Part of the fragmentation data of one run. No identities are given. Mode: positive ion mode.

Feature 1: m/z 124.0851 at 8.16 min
124.0863|1.000
101.7934|0.038

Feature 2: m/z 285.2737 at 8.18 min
285.2757|1.000
89.0562|0.095
141.1605|0.071
201.1823|0.070
153.0840|0.066
154.1321|0.066
181.1553|0.057
227.1140|0.055
83.0857|0.049
233.8962|0.049
261.8913|0.045
223.2099|0.036
283.2895|0.033
122.0018|0.014

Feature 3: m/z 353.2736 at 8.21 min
353.2735|1.000
182.0593|0.113
95.0157|0.092
163.0782|0.087
331.2956|0.087
197.1507|0.079
277.2112|0.070
335.2789|0.064
290.1319|0.049
313.2722|0.048

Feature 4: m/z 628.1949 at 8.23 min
371.0961|1.000
372.0970|0.475
355.0692|0.451
223.0650|0.397
445.1183|0.301
359.0233|0.259
285.0043|0.255
267.0016|0.242
357.0725|0.225
297.0715|0.222
299.0564|0.204
356.0680|0.198
373.0944|0.164
224.0654|0.142
355.0296|0.115
281.0521|0.111
287.0009|0.094
299.0870|0.094

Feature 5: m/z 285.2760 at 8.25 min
89.0625|1.000
83.0508|0.684
220.8315|0.643
115.0606|0.623
163.1362|0.571
111.0860|0.530
153.1372|0.520
215.8680|0.500
97.0873|0.449
221.1095|0.449
212.0988|0.357
140.8776|0.153

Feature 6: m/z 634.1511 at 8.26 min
225.1841|1.000
299.0641|0.689
225.0553|0.623
227.0524|0.547
287.0057|0.528
373.0843|0.500
475.1910|0.481
363.1806|0.462
300.7920|0.453
298.0855|0.443
375.1034|0.424
631.4675|0.377
232.0921|0.368
242.8418|0.330
377.0828|0.330
329.2285|0.302
593.3961|0.217
261.0876|0.198

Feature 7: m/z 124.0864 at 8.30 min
124.0861|1.000
123.0960|0.113
123.0811|0.054

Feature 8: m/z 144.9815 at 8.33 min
144.9809|1.000
121.9705|0.594
84.0796|0.302
123.9611|0.191
121.9451|0.176
122.8649|0.101

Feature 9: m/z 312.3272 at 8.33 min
270.2734|1.000
119.9375|0.707
194.0653|0.454
175.1092|0.424
252.1669|0.232
142.9036|0.192

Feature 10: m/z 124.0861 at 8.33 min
124.0869|1.000
116.9699|0.042

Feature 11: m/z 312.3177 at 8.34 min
270.2637|1.000
169.0124|0.598
235.1930|0.476
310.2868|0.439
310.3088|0.281

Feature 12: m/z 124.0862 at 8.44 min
124.0852|1.000
124.0566|0.090

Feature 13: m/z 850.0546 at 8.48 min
807.9974|1.000
850.0519|0.396
808.9593|0.272
807.8873|0.198
370.9770|0.196
655.9855|0.161
319.9325|0.159
675.9816|0.155
693.9935|0.152
687.4341|0.148
299.9053|0.142
438.6981|0.135
254.9400|0.133
359.9526|0.118
561.9742|0.118
731.8923|0.118
563.9637|0.115
339.9120|0.111

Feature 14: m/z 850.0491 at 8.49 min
807.9953|1.000
850.0467|0.625
808.9843|0.194
387.0089|0.142
655.9765|0.135
231.0765|0.129
299.9227|0.127
563.9662|0.125
245.9365|0.123
297.9676|0.118
440.0063|0.114
757.3503|0.110
236.9532|0.108
391.9088|0.108
446.1045|0.101
670.4311|0.099
299.3072|0.097
317.9300|0.095

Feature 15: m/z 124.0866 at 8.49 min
124.0834|1.000
124.0395|0.118
124.1451|0.030

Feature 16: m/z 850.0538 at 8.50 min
807.9928|1.000
850.0460|0.599
808.9966|0.375
675.9896|0.186
451.9579|0.175
371.1023|0.170
807.8171|0.141
655.9717|0.137
205.1095|0.134
248.9026|0.134
559.5345|0.132
206.8590|0.125
638.9807|0.120
378.1378|0.111
436.9120|0.111
469.3000|0.109
317.9326|0.104
364.9618|0.097

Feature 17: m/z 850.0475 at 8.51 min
807.9955|1.000
850.0466|0.657
809.0131|0.262
175.9993|0.224
635.9722|0.210
515.9589|0.135
677.9097|0.131
218.1699|0.126
309.0221|0.126
563.8206|0.117
227.8997|0.110
284.8827|0.110
675.9550|0.107
223.0596|0.093
326.7838|0.093
332.9714|0.093
381.3075|0.091
357.9409|0.089

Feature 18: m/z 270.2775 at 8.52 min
270.2742|1.000
263.8824|0.132
251.2005|0.124
184.9828|0.084

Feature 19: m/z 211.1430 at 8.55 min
211.1408|1.000
86.0940|0.052

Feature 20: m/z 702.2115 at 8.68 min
371.0973|1.000
355.0675|0.640
299.0627|0.546
297.0795|0.470
359.0290|0.404
357.0649|0.376
356.0692|0.315
223.0612|0.283
285.0143|0.283
446.1243|0.269
429.0824|0.209
445.1156|0.199
372.1014|0.194
281.0517|0.183
373.0880|0.167
225.0378|0.150
360.0297|0.148
265.0066|0.116

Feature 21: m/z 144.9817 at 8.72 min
121.9655|1.000
144.9809|0.625
131.9574|0.173
122.9687|0.121
103.9491|0.086
123.9635|0.070

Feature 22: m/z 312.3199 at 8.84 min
312.3224|1.000
270.2728|0.101
294.3026|0.096
271.2988|0.085
227.1407|0.083
237.2207|0.070
271.2723|0.064

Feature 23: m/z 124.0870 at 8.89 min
124.0857|1.000
107.8656|0.092

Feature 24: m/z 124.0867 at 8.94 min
124.0868|1.000
83.0540|0.047

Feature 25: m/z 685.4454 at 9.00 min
496.2722|1.000
642.9918|0.787
274.9379|0.760
597.9706|0.760
190.8953|0.733
147.1147|0.707
643.3707|0.707
117.0809|0.693
599.8412|0.653
495.2429|0.573
231.9366|0.546
242.8877|0.533
531.1742|0.520
516.4663|0.506
665.4564|0.506
385.1423|0.480
224.0370|0.467
267.0875|0.467

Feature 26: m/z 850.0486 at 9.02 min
807.9892|1.000
808.9984|0.305
675.9702|0.203
543.9535|0.183
675.8987|0.129
191.0942|0.114
254.9505|0.114
227.9213|0.111
317.0123|0.107
234.9846|0.106
424.8951|0.101
431.9382|0.099
695.9802|0.099
649.0642|0.094
411.9585|0.091
324.9474|0.089
329.9861|0.089
285.0071|0.087

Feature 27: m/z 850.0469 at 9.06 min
808.0002|1.000
685.4330|0.224
245.9354|0.175
808.9940|0.170
850.0590|0.152
411.9393|0.124
807.9246|0.113
675.9520|0.107
543.9380|0.100
655.9799|0.098
472.2784|0.081
663.3514|0.080
190.1001|0.070
695.9840|0.070
248.9214|0.069
337.9481|0.069
446.1174|0.067
177.9811|0.066

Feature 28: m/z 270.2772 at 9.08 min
270.2782|1.000
113.0918|0.099

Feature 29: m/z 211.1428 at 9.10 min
211.1436|1.000
184.1434|0.081

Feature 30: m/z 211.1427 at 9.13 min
211.1397|1.000
183.1511|0.128
167.1421|0.112
193.1068|0.039
195.1677|0.039

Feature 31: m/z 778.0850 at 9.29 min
693.9890|1.000
694.9956|0.302
371.0932|0.278
736.0103|0.235
739.4656|0.206
775.5248|0.206
299.0590|0.200
695.9988|0.191
541.9871|0.188
756.3975|0.186
235.1279|0.180
246.9208|0.156
297.0809|0.156
716.3530|0.156
737.0816|0.154
285.0163|0.151
449.9709|0.148
738.0380|0.148

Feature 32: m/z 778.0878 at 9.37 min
693.9910|1.000
359.0249|0.310
371.0891|0.272
357.0401|0.251
223.0460|0.244
694.9893|0.244
681.4990|0.219
469.2313|0.202
694.9238|0.202
735.9798|0.202
157.1055|0.195
519.1436|0.195
190.9014|0.188
445.1245|0.181
243.9352|0.174
317.9471|0.174
440.0037|0.171
282.2789|0.167

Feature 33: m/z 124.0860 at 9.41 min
124.0859|1.000
123.0872|0.039
124.3124|0.026
123.6379|0.024
124.2616|0.015
124.3568|0.013

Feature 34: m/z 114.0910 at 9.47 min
114.0904|1.000
91.9638|0.061

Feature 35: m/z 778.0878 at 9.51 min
693.9859|1.000
736.0464|0.450
778.0917|0.317
297.0792|0.283
357.0575|0.280
153.0004|0.276
695.0043|0.225
360.9312|0.222
359.0316|0.215
775.4571|0.208
236.9569|0.205
177.0526|0.201
469.9855|0.198
307.0967|0.191
437.1990|0.188
460.9908|0.184
541.9852|0.177
225.0499|0.174

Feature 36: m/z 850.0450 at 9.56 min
807.9945|1.000
850.0524|0.506
355.0713|0.266
809.0241|0.265
371.1033|0.259
675.9765|0.137
297.0887|0.131
373.0909|0.127
285.0009|0.124
445.1150|0.124
299.0620|0.108
267.0672|0.097
810.0043|0.097
256.9868|0.092
463.1305|0.092
270.9308|0.087
447.1075|0.087
290.8318|0.083

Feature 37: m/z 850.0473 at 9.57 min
808.0022|1.000
371.1014|0.350
808.9793|0.226
355.0665|0.217
372.1049|0.138
429.0852|0.122
373.0770|0.100
357.9474|0.092
356.0681|0.088
388.9677|0.085
297.0727|0.084
300.0748|0.084
245.1370|0.079
320.9428|0.079
268.9924|0.077
675.9919|0.077
269.9233|0.076
285.0067|0.076

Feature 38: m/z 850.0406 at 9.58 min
808.0026|1.000
850.0439|0.438
355.0759|0.304
808.9790|0.270
809.0125|0.259
285.0166|0.213
230.9238|0.168
563.9617|0.158
371.1106|0.124
357.0705|0.119
676.0033|0.116
523.9561|0.111
543.9642|0.108
245.9381|0.102
190.8943|0.097
695.9871|0.096
810.0157|0.094
248.9224|0.091

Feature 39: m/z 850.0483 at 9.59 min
808.0013|1.000
850.0458|0.730
355.0645|0.449
809.0063|0.375
675.9621|0.276
245.9326|0.243
212.9203|0.180
807.9122|0.167
99.0788|0.162
563.9749|0.160
445.0948|0.154
359.0232|0.145
281.0470|0.140
635.9420|0.140
583.9492|0.138
295.9327|0.132
439.9414|0.132
175.9755|0.129

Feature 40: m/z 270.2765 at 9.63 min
270.2758|1.000
270.0877|0.107
270.3517|0.034

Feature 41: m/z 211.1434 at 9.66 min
211.1467|1.000
153.0892|0.102
193.1418|0.083
141.0714|0.079
86.0972|0.071
170.0826|0.071
149.0610|0.046
183.1543|0.040

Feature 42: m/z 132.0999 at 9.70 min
132.0990|1.000
86.0953|0.422
110.9103|0.141
87.0972|0.114
121.9565|0.068

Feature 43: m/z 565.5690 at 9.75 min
565.5753|1.000
282.2777|0.724
310.3103|0.286
309.3114|0.209
327.3376|0.209
311.3002|0.155
299.3044|0.134
283.2817|0.125
311.3208|0.106
281.3004|0.099
239.2408|0.094
237.1187|0.077
219.1158|0.075
548.5610|0.075
166.1017|0.072
418.9683|0.072
282.1851|0.068
562.2592|0.061

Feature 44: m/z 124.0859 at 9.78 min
124.0858|1.000
115.9554|0.052

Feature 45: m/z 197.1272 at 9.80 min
197.1246|1.000
169.1320|0.151
91.0501|0.120
152.0314|0.084

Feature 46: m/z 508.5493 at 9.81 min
508.5440|1.000
256.2661|0.074
254.2268|0.064
284.2977|0.050
88.0753|0.047
177.1118|0.044
253.2504|0.039
417.2635|0.037
141.0799|0.035
489.3208|0.035
237.1012|0.033
282.2807|0.029
432.1072|0.027
378.3391|0.024
506.5138|0.024
257.2698|0.022
471.4547|0.019
506.2869|0.016

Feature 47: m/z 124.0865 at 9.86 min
124.0859|1.000
83.0655|0.037

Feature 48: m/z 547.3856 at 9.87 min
305.1375|1.000
193.0094|0.437
323.1502|0.293
165.0190|0.152
306.1469|0.123
436.2841|0.100
324.1385|0.097
211.0224|0.082
195.0078|0.074
435.2696|0.074
483.0167|0.071
272.0176|0.070
194.0168|0.068
522.2984|0.068
346.1618|0.066
509.3221|0.056
359.1943|0.053
192.9747|0.052

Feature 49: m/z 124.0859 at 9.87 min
124.0865|1.000
123.0896|0.125
124.0331|0.059
123.0709|0.053

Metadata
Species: Staphylococcus gallinarum
Instrument: maXis
Preparation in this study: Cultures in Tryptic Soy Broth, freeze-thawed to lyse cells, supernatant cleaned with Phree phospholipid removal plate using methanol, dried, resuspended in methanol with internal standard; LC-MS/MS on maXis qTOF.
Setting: healthy human skin isolate
Extract: methanol
Material: bacterial culture supernatant extract
Medium: Tryptic Soy Broth
Project: Staphylococcus healthy skin isolates
